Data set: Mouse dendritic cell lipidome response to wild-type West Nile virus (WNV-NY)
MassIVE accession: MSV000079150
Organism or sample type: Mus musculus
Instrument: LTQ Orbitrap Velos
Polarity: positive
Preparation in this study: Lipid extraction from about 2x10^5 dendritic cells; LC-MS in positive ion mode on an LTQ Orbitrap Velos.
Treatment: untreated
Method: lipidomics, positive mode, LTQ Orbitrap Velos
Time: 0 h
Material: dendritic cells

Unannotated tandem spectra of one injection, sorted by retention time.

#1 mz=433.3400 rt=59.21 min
mz,intensity
95.0865,207
97.1024,153
98.9852,551
105.0706,59
109.1022,205
111.1182,77
121.1026,148
123.1181,99
133.1025,69
135.1185,87
147.1181,161
149.0248,999
149.1353,63
163.1495,59
168.1399,95
169.1430,74
171.1506,74
244.9997,256
321.0309,123
363.0282,72
377.0944,152
415.3984,125

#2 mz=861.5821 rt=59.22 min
mz,intensity
97.0660,92
109.8548,50
124.9533,45
163.1114,62
166.9534,55
184.0752,658
185.0784,68
205.1604,260
219.1764,999
283.0229,126
314.3083,120
315.3134,234
334.1800,118
388.8975,50
463.3263,45
483.6776,63
552.3480,205
667.4698,54

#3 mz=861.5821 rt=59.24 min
mz,intensity
219.1347,69
283.0251,21
362.1968,36
468.2209,27
524.3655,29
551.2363,25
552.3597,465
574.3325,28
580.3301,35
749.4170,33
770.5006,999
771.6354,25
798.4670,204
805.4729,104
826.4921,31
843.0769,41
843.9504,86
844.8512,21

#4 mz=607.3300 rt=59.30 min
mz,intensity
147.1185,126
181.0275,107
223.0538,274
224.0573,194
225.0572,60
241.0644,89
242.0687,58
279.1170,822
280.1205,999
281.1229,395
297.1281,133
298.1312,154
299.1332,58
336.1829,62
343.0893,82
344.0927,124
345.0954,56
361.0984,64
362.1037,79
419.2596,69
535.4391,104
607.3271,484

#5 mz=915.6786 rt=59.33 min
mz,intensity
361.3642,18
369.2618,53
371.2198,19
387.4026,52
395.4244,44
469.4288,156
529.3951,56
553.4349,17
629.4816,57
639.4435,37
661.6140,33
687.5326,28
709.5868,58
810.6409,24
855.7430,30
859.5470,275
871.7391,16
880.7365,32
882.2190,16
897.6886,137
898.7444,30
915.6908,999

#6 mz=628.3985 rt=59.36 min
mz,intensity
203.2534,87
271.2947,88
283.3543,48
311.3470,59
339.3658,225
340.3882,235
341.2903,822
342.3211,684
343.2153,57
345.3883,95
387.2255,50
389.2531,71
390.2930,103
452.7424,49
572.4606,193
592.7435,75
593.5146,231
609.5970,56
610.6248,624
611.5634,999
612.6125,50
619.9529,75

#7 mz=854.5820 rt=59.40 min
mz,intensity
184.0187,999
244.2622,69
469.4601,40
470.4599,44
507.4826,21
526.0748,43
550.4541,20
568.2567,40
580.6451,27
581.5690,32
759.2087,22
796.8369,21
798.5508,59
819.6956,244
835.7225,47
836.8293,65
837.7928,138

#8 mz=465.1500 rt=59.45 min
mz,intensity
95.0866,999
97.1022,778
109.1023,862
111.1180,511
121.1024,192
123.1181,575
125.1338,213
133.1025,111
135.1183,179
137.1339,348
147.1186,106
151.1134,113
151.1496,184
161.1342,111
165.1655,106
175.1501,115
347.3710,179
357.3553,450
365.3819,170
375.3660,403
393.3757,106
447.4246,139

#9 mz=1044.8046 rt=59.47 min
mz,intensity
360.2332,124
433.3940,366
434.4463,448
498.4359,272
523.7168,122
611.4031,515
612.5009,232
617.4698,131
663.6876,150
709.6118,152
785.8381,139
816.5671,221
826.8961,313
827.7435,147
873.0984,141
950.1840,213
986.9349,146
988.7787,117
1011.5472,146
1014.2360,119
1026.7422,999
1027.8234,389

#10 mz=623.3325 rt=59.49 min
mz,intensity
117.0113,999
147.0223,136
147.1186,38
159.0224,93
165.0331,176
210.9946,38
211.0541,85
215.0855,144
229.0051,67
267.1173,34
297.1283,32
305.0372,43
315.1391,29
323.1806,147
331.0896,131
353.1915,286
361.1007,470
371.2027,116
387.1530,224
417.1637,843
434.1623,38
623.3281,173

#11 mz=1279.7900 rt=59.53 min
mz,intensity
466.3183,99
613.5496,136
617.1583,197
659.2573,61
664.5543,130
670.6168,70
673.4118,134
675.4079,999
676.2951,870
676.9109,181
692.3904,81
854.4406,158
863.9896,135
896.3119,115
897.7932,80
1039.6461,41
1061.5938,138
1153.8777,162
1200.9751,111
1203.2150,200
1207.6622,78
1262.8499,322

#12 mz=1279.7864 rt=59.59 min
mz,intensity
465.0048,63
550.8641,95
571.3574,114
659.4873,105
673.4102,144
674.4637,42
675.3702,999
676.3643,108
863.7861,125
983.4458,217
1062.0090,25
1091.0129,112
1167.6689,75
1195.7335,107
1219.8256,68
1247.9191,210

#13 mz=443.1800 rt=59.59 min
mz,intensity
311.0876,24
367.1512,19
387.1199,502
388.1234,117
443.1830,999

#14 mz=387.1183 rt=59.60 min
mz,intensity
233.0397,122
293.0772,87
311.0877,999
312.0911,182
387.1200,985

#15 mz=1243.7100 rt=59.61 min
mz,intensity
154.9304,38
275.0515,77
293.0586,117
310.0719,50
410.1847,45
412.3732,46
443.1714,165
455.5501,61
499.2314,84
500.2256,52
597.9316,43
608.7436,49
633.3533,999
660.0442,46
707.9362,44
720.2932,48
867.2665,53

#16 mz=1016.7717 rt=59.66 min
mz,intensity
354.3616,77
406.4991,103
599.6995,116
611.4327,313
621.4345,79
685.5786,132
729.7325,72
761.6727,72
798.7947,105
892.7108,78
904.4994,142
918.6443,72
929.3862,74
931.4254,303
944.9332,204
959.3749,110
960.6067,999
969.7689,104
981.8677,81
984.8402,114
998.6973,240
999.7543,359

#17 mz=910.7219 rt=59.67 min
mz,intensity
282.9946,111
298.2918,67
311.2607,89
420.4406,56
441.4560,59
567.3287,70
616.6608,54
628.6178,84
644.3730,85
649.6759,152
650.6283,999
651.5134,70
653.6949,76
684.6187,81
701.4526,78
750.5464,48
777.8849,73
838.7694,90
854.4799,141
868.9384,58
892.7999,387
893.7031,204

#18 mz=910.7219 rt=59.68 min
mz,intensity
267.2213,114
282.9770,454
311.3752,150
358.7812,97
471.2976,106
494.4879,117
609.6993,107
628.6791,212
649.6801,260
650.7510,999
669.7275,118
692.9143,139
749.8241,85
784.6434,113
833.8827,184
849.1572,151
854.5592,134
875.7495,137
878.7990,155
889.4089,101
892.8138,470
893.7314,207

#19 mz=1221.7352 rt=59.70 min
mz,intensity
443.1773,71
499.2447,999
555.3077,693
611.3701,165

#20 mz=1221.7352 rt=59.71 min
mz,intensity
499.3135,304
555.3459,274
611.3861,999
612.1440,33

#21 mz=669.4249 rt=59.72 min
mz,intensity
228.2534,63
250.2912,45
277.3001,102
297.2946,84
298.2354,68
311.3452,125
319.3847,93
340.1569,322
414.2481,50
491.5932,52
506.5156,51
535.5306,91
587.8509,76
595.8409,120
597.8635,54
611.4612,999
624.5346,59
633.6204,51
635.8467,70
649.8682,55
651.0121,333
652.4505,833

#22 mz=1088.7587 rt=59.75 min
mz,intensity
284.2963,89
395.4352,157
505.3555,224
612.2272,104
628.7134,86
635.5127,129
684.5331,107
726.6530,86
746.4298,80
748.4803,233
865.4487,150
883.8644,141
1043.1968,91
1044.0582,120
1045.8555,209
1053.6521,92
1057.8956,153
1062.2522,118
1070.1957,138
1070.8868,239
1071.6891,999
1080.1940,133

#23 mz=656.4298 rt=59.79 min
mz,intensity
443.1817,36
499.2449,999
555.3077,947
611.3708,295

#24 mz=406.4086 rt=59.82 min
mz,intensity
142.1171,999
144.1347,22
247.1883,26
371.3668,38
388.4036,22
389.3850,116
406.4068,130

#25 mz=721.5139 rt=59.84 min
mz,intensity
184.0115,999
185.0645,111
337.1941,76
354.3702,114
355.4185,112
362.3126,200
395.3723,95
397.3744,90
412.6506,77
423.4755,125
437.3281,100
479.5660,123
486.3669,122
563.6136,89
604.2567,97
649.5500,249
676.4393,89
685.7455,155
702.7744,145
703.6710,475
704.6295,192
712.5457,93

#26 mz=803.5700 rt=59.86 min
mz,intensity
184.0046,31
203.0508,100
204.1702,86
219.0731,999
220.1012,859
221.1486,168
505.3647,44
506.2905,22
561.3665,48
562.3468,43
587.3826,21
617.8391,36
729.6217,28
730.4622,101
743.7489,69
744.5480,56
750.4707,38
768.0929,21
784.7028,63
785.6959,275
786.5741,531

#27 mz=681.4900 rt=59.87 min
mz,intensity
311.3316,167
312.3810,93
369.2934,78
433.2487,48
434.2421,49
439.4236,47
445.4843,59
457.2378,47
477.8733,65
537.5060,48
607.2891,44
609.5643,269
611.5553,44
612.5073,46
621.5993,79
622.4713,138
625.4443,337
646.3287,133
649.6229,58
652.2542,88
663.6069,999
664.6866,177

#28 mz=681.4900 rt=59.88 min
mz,intensity
283.2589,149
311.3680,104
341.1624,50
353.2465,54
355.2728,50
433.2214,48
434.1301,64
549.6603,48
569.5093,57
596.2484,59
607.5665,48
609.5834,158
621.5673,62
624.7520,57
625.4594,338
627.9036,46
645.4291,51
646.4421,47
647.5908,51
651.0412,46
663.5074,999
664.4055,44

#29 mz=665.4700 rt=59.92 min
mz,intensity
184.0752,65
439.2065,36
440.2110,101
441.2147,91
495.2729,129
496.2745,720
497.2773,999
499.2270,32
551.3320,31
552.3372,321
553.3409,873
608.3979,49
609.4037,316

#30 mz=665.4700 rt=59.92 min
mz,intensity
552.4171,68
553.4204,150
608.4496,291
609.4506,999
610.0990,49

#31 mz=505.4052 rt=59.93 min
mz,intensity
95.0866,902
97.1021,417
98.9738,153
100.9975,170
109.1022,527
111.1182,271
123.1175,356
135.1180,244
137.1335,260
153.8263,150
177.1632,190
193.9608,179
207.1755,262
240.1287,169
241.7231,181
250.2186,538
267.2466,603
282.2807,999
299.3085,612
433.3908,220
487.4528,422

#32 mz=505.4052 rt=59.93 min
mz,intensity
137.1096,21
235.2646,26
249.2107,163
250.1504,39
253.2512,46
282.3437,76
325.4044,42
407.4927,25
415.5089,42
417.3806,39
421.5184,27
431.4528,22
433.5098,504
434.1501,27
447.4480,22
449.3556,60
459.9626,45
477.4979,46
487.5305,999
488.4370,440
489.2743,29
497.4320,29

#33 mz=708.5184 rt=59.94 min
mz,intensity
184.0753,164
185.0785,30
340.0082,20
495.2713,445
551.3340,999
607.3970,898
663.4600,305

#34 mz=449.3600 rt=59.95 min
mz,intensity
95.0865,917
97.1022,637
109.1023,999
111.0818,165
111.1181,579
119.0866,136
121.1026,415
123.1181,776
125.1325,146
133.1013,121
135.1179,385
137.1338,323
149.0247,203
149.1339,256
151.1488,178
165.1278,121
177.1665,119
184.2079,252
191.1803,140
255.0067,132
409.3309,124
431.4299,591

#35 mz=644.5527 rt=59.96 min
mz,intensity
210.1806,390
240.3019,418
372.3844,411
373.0590,459
392.7404,414
399.2769,999
405.6995,527
413.2983,431
432.1022,411
444.0967,382
464.5043,353
481.4308,462
492.3273,413
499.2263,574
500.2243,403
537.5424,407
565.5132,359
627.8906,453

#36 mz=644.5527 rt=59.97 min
mz,intensity
269.2729,51
339.4007,60
371.3158,104
380.3351,92
385.2521,55
399.2663,152
413.3264,74
427.4335,80
481.4844,163
495.4628,391
509.5775,96
567.5566,56
581.6235,235
588.3536,101
599.6923,71
608.6121,91
609.4984,182
625.8734,78
626.6656,453
627.5361,999
635.3903,81
644.5602,565

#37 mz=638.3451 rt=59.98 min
mz,intensity
283.2670,24
311.2998,20
337.0299,27
338.0285,24
393.0895,76
394.0947,60
525.1865,83
526.1886,262
581.2471,121
582.2519,999

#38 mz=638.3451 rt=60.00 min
mz,intensity
526.2997,29
565.6041,32
566.6222,20
581.2374,206
582.2572,999
619.5916,34
620.7178,97
621.4091,277

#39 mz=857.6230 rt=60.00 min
mz,intensity
116.9691,370
184.0751,169
185.0790,27
195.0379,999
219.1762,228
275.2391,103
311.2968,112

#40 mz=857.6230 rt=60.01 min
mz,intensity
184.1323,22
191.1833,25
195.0208,240
203.1526,69
219.1559,999
219.9041,26
275.2454,441
311.3669,57
616.3866,28
672.3132,35
728.3948,40
784.1344,41
784.7567,49
800.5032,23
801.6364,31
822.7705,32
838.7896,28
839.7666,110
840.6384,162

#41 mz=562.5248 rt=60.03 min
mz,intensity
95.0866,656
97.1023,330
107.0867,160
109.1024,556
114.0927,222
121.1025,325
123.1182,376
128.1084,185
133.1026,284
135.1183,272
137.1340,183
147.1183,265
149.1340,232
161.1343,260
163.1499,213
165.1656,175
175.1499,195
179.1814,170
245.2290,913
263.2397,999
280.2667,454
298.2774,163

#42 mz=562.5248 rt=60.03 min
mz,intensity
149.0816,25
161.1136,26
163.1481,30
165.1105,30
175.1369,24
179.1409,31
189.1248,21
245.1975,282
261.1806,25
263.1885,455
263.8912,25
278.2510,40
280.2386,999
281.2398,39
298.2414,222
506.3601,28
517.5286,32
527.6182,24
544.5327,60
545.5494,107

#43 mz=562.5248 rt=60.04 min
mz,intensity
161.1480,23
163.1948,22
165.1686,23
175.2038,21
179.1694,22
189.1924,20
245.2328,278
261.2395,26
263.2420,423
263.9092,31
278.2808,30
280.2705,999
281.2881,28
298.2767,208
506.3838,40
517.6037,25
544.6141,44
545.5878,96

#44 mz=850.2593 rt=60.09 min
mz,intensity
184.0752,999
184.9357,52
223.1575,59
227.2008,65
283.2640,84
285.0131,107
299.0642,123
303.0900,57
331.1335,117
334.1750,48
355.0733,299
359.0310,126
369.1881,79
377.0966,102
387.1985,123
395.7860,51
433.1602,127
459.1992,56
579.3902,97
580.4003,77
609.6476,58
806.9933,50

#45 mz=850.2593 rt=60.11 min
mz,intensity
266.9897,45
280.9963,184
297.0493,72
340.9511,116
355.0225,860
371.0392,190
429.0549,233
445.1058,281
503.1491,303
519.0120,95
551.6267,94
577.2343,273
579.3185,178
580.4607,73
593.2001,57
643.4088,68
793.5206,84
813.9238,99
815.1322,999
831.7145,44
832.7007,165
833.7444,62

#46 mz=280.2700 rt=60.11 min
mz,intensity
95.0866,115
97.1023,60
109.1024,120
114.0926,67
121.1025,55
123.1182,92
128.1084,79
133.1027,48
135.1184,59
137.1339,61
142.1242,55
149.1340,67
151.1497,63
156.1400,48
161.1342,51
163.1499,53
165.1654,73
175.1501,48
179.1814,62
245.2291,466
263.2398,687
280.2667,999

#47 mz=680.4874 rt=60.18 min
mz,intensity
184.0586,48
311.3410,48
369.2041,141
410.3761,69
433.2680,116
474.2578,58
536.5568,48
595.3604,62
606.5349,74
608.6235,101
615.5125,43
617.5536,64
621.2581,258
622.5557,47
624.3118,416
644.5403,77
645.8372,45
651.4017,86
662.5650,999
663.6633,289
671.6402,51
680.4793,556

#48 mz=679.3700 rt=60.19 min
mz,intensity
96.0687,47
106.0535,46
119.9348,47
157.1042,45
162.9450,51
184.0751,999
185.0799,120
204.8888,48
282.8878,44
290.2395,58
291.9373,51
309.2799,61
310.2841,80
319.0751,54
408.7681,47
428.2760,55
435.3235,53
501.8543,52
549.3185,106
605.3803,339
615.4714,45
661.4430,220

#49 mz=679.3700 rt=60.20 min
mz,intensity
184.1108,95
199.1415,26
309.2949,70
322.1185,30
323.3632,31
409.2693,46
437.5127,43
493.4524,99
507.6554,28
536.5609,32
550.4341,39
567.3437,52
589.5309,32
605.5591,41
607.5712,230
611.4605,32
615.6450,39
621.5809,26
622.7290,47
623.4237,370
661.4761,999
662.5529,191

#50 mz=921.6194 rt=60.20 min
mz,intensity
96.0819,16
219.1766,151
311.2402,26
338.2516,35
411.2077,15
467.2704,529
485.2812,42
685.4398,69
703.4504,152
865.5589,11
903.6099,25
921.6190,999

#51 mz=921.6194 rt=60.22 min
mz,intensity
338.2093,48
411.2550,31
467.2815,999
467.9234,45
685.4724,217
703.4720,149
865.5907,53
903.6407,91

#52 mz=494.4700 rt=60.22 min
mz,intensity
95.0866,631
96.0901,148
97.1023,999
98.1057,232
109.1024,590
110.1057,143
111.1181,617
112.1214,178
121.1025,109
123.1182,416
124.1214,116
125.1339,236
135.1181,123
137.1339,202
149.1341,121
151.1496,111
376.4055,162
386.3902,163
394.4165,296
404.4012,503
422.4115,284
440.4224,117

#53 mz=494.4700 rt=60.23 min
mz,intensity
125.1149,26
253.2147,22
255.2412,24
281.2237,23
283.2689,26
295.2458,25
297.2437,23
311.2628,23
325.2881,28
326.3239,24
385.3722,35
386.3821,42
403.4443,401
404.4001,498
405.0068,26
419.4260,34
421.4492,816
422.4039,999
439.4430,120
440.4220,101
475.4567,28
476.4966,36

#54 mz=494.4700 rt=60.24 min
mz,intensity
111.0776,39
125.0840,28
227.2220,23
267.2248,29
281.2628,25
283.2672,25
309.3165,28
310.3084,24
311.3162,27
323.3513,21
325.3347,32
385.4516,38
403.4240,379
404.4334,522
419.4995,29
421.4761,807
422.4161,999
423.0799,28
439.4426,99
440.4618,112
475.5582,28
476.5830,33

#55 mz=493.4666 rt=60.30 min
mz,intensity
95.0866,516
97.1023,999
109.1024,457
111.1181,698
121.1025,111
123.1182,303
125.1338,311
135.1183,138
137.1339,180
139.1131,97
149.1341,118
151.1497,125
153.1290,98
163.1499,91
165.1655,81
375.4023,182
385.3871,200
393.4133,421
403.3978,681
421.4084,469
439.4192,277
493.4614,253

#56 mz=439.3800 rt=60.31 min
mz,intensity
95.0867,121
97.1023,84
109.1024,98
121.1025,66
123.1182,71
135.1183,72
137.1340,52
139.1133,55
149.1341,56
153.1291,60
167.1449,53
303.3080,86
321.3186,198
327.0818,56
331.3030,174
347.2979,85
349.3139,526
367.3243,233
383.1452,177
385.3353,973
421.3722,206
439.3830,999

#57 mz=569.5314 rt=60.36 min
mz,intensity
290.2213,24
312.3466,62
313.3521,26
429.2565,70
443.4364,25
457.3146,129
460.7627,28
471.3325,82
479.4497,93
485.4502,25
496.4858,32
497.5023,202
509.4898,33
512.4133,50
513.3180,999
523.4871,28
524.4680,53
533.5544,54
541.6354,23
551.5560,592
552.5221,692
553.4221,485

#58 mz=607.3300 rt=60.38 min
mz,intensity
95.0865,66
147.1181,95
148.1213,60
223.0541,269
224.0574,237
225.0573,71
241.0648,59
242.0672,77
279.1171,815
280.1206,999
281.1233,484
297.1277,109
298.1318,150
299.1335,100
310.3132,54
343.0906,85
344.0918,125
345.0948,76
361.1005,68
362.1032,101
495.2039,62
607.3273,462

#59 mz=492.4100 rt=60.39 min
mz,intensity
228.2078,558
247.2101,34
265.2264,96
282.2633,999
447.3015,600
473.5637,23
474.4646,303
475.4160,28

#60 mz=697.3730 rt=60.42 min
mz,intensity
311.2563,21
323.3026,999
340.0177,327
487.3514,33
661.6049,24
678.7637,26
680.2451,903

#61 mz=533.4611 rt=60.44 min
mz,intensity
268.2520,183
269.2324,59
461.4640,257
462.4515,53
477.3317,71
488.3328,70
497.5113,80
514.5406,102
515.4967,999
516.4650,92

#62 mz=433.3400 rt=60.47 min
mz,intensity
95.0502,261
95.0865,674
97.1022,482
98.9852,619
109.1024,540
111.1181,288
121.1022,290
123.1180,396
125.0609,219
135.1186,202
137.1340,202
147.1185,413
149.0248,999
168.1765,247
170.1922,640
171.1504,207
172.2074,192
244.9996,692
321.0315,250
377.0948,402
405.3773,330
415.3979,419

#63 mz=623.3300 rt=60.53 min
mz,intensity
117.0113,999
147.0221,132
147.1183,39
159.0222,85
165.0329,168
210.9942,45
211.0540,84
215.0854,152
229.0050,74
267.1174,36
305.0370,41
323.1806,137
331.0895,123
353.1912,287
361.1004,491
371.2023,122
387.1528,231
417.1633,855
433.1589,80
434.1616,123
511.1971,54
623.3254,400
